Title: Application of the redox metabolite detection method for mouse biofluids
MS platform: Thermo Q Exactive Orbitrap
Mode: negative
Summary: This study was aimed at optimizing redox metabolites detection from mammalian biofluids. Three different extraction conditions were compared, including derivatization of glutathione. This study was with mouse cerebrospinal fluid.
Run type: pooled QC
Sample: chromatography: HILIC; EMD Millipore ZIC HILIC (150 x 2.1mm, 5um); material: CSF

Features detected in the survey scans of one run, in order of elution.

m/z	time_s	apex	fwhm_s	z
113.036	699	1.9e4	18	-
306.985	700	1.0e5	4	1
426.938	700	4.2e4	4	-
364.991	700	2.1e4	10	-
210.972	701	2.4e5	15	-
270.939	701	9.4e4	12	-
209.976	701	8.0e4	15	-
313.004	701	7.9e4	21	-
366.928	701	6.9e4	13	1
200.965	701	6.2e4	13	-
250.910	701	5.4e4	15	-
289.949	701	4.8e4	14	-
201.052	701	4.7e4	20	-
269.943	701	3.7e4	9	-
244.929	701	3.5e4	11	-
138.988	701	3.1e4	15	-
348.917	701	3.0e4	12	-
290.947	701	3.0e4	13	-
322.899	701	2.7e4	13	-
166.023	701	2.6e4	31	-
284.922	701	2.3e4	9	-
125.024	701	2.3e4	94	-
166.937	701	2.1e4	11	-
238.912	701	1.9e4	10	-
153.031	701	1.8e4	22	-
132.995	701	1.8e4	11	-
582.980	702	2.9e4	15	-
316.882	702	1.8e4	19	-
93.035	703	2.3e5	92	-
176.028	703	9.9e4	11	-
96.977	703	8.7e4	13	-
138.971	703	6.3e4	18	-
256.927	703	5.2e4	16	-
221.182	703	3.2e4	8	-
294.179	703	3.0e4	8	-
177.029	703	2.9e4	7	-
134.047	703	2.8e4	20	-
200.986	703	2.7e4	24	-
232.908	703	2.1e4	15	-
167.108	703	1.9e4	13	-
308.073	705	3.6e4	4	-
114.020	705	2.3e4	57	-
136.940	707	2.4e4	18	-
611.148	707	2.3e4	9	-
617.155	710	7.5e4	11	-
237.125	710	5.8e4	147	-
142.015	710	4.0e4	20	-
118.942	712	2.6e5	18	-
158.935	712	1.1e5	20	-
186.005	712	9.5e4	18	-
224.906	712	9.0e4	15	-
152.918	712	5.4e4	18	-
216.910	712	4.5e4	13	-
169.087	712	4.1e4	22	-
258.882	712	3.0e4	18	-
176.933	712	2.7e4	15	-
159.103	712	2.4e4	90	-
123.056	712	2.3e4	28	-
94.038	712	1.9e4	28	-
152.044	712	1.8e4	13	-
120.938	712	1.8e4	13	-
169.098	712	1.8e4	33	-
174.909	712	1.8e4	15	-
260.873	713	2.7e4	11	-
154.015	714	1.1e5	131	-
192.910	714	4.4e4	20	-
98.956	714	3.0e4	15	-
236.912	714	2.8e4	14	-
295.885	714	2.5e4	6	-
145.087	714	2.1e4	11	-
125.097	714	2.1e4	11	-
362.085	714	2.0e4	18	-
112.988	714	1.8e4	15	-
306.985	715	7.3e4	4	-
364.991	715	4.1e4	5	-
257.982	715	2.2e4	4	-
264.899	716	4.0e4	14	-
187.061	716	2.4e4	31	-
86.025	718	2.6e4	72	-
126.020	718	2.3e4	177	-
240.059	718	1.8e4	12	-
306.986	721	9.5e4	4	-
396.961	721	6.6e4	4	-
458.903	721	6.2e4	34	-
276.932	721	3.5e4	180	-
112.999	721	2.2e4	33	-
137.967	721	1.9e4	13	-
123.999	725	6.1e4	33	-
306.986	725	5.9e4	4	-
199.991	725	4.5e4	24	-
213.982	725	3.9e4	26	-
108.004	725	3.5e4	26	-
166.066	725	2.2e4	11	-
155.000	727	4.0e4	28	-
259.961	727	3.1e4	21	-
145.087	727	2.5e4	68	-
157.051	727	2.3e4	107	-
288.917	727	1.9e4	11	-
94.030	727	1.8e4	28	-
219.969	729	5.6e4	24	-
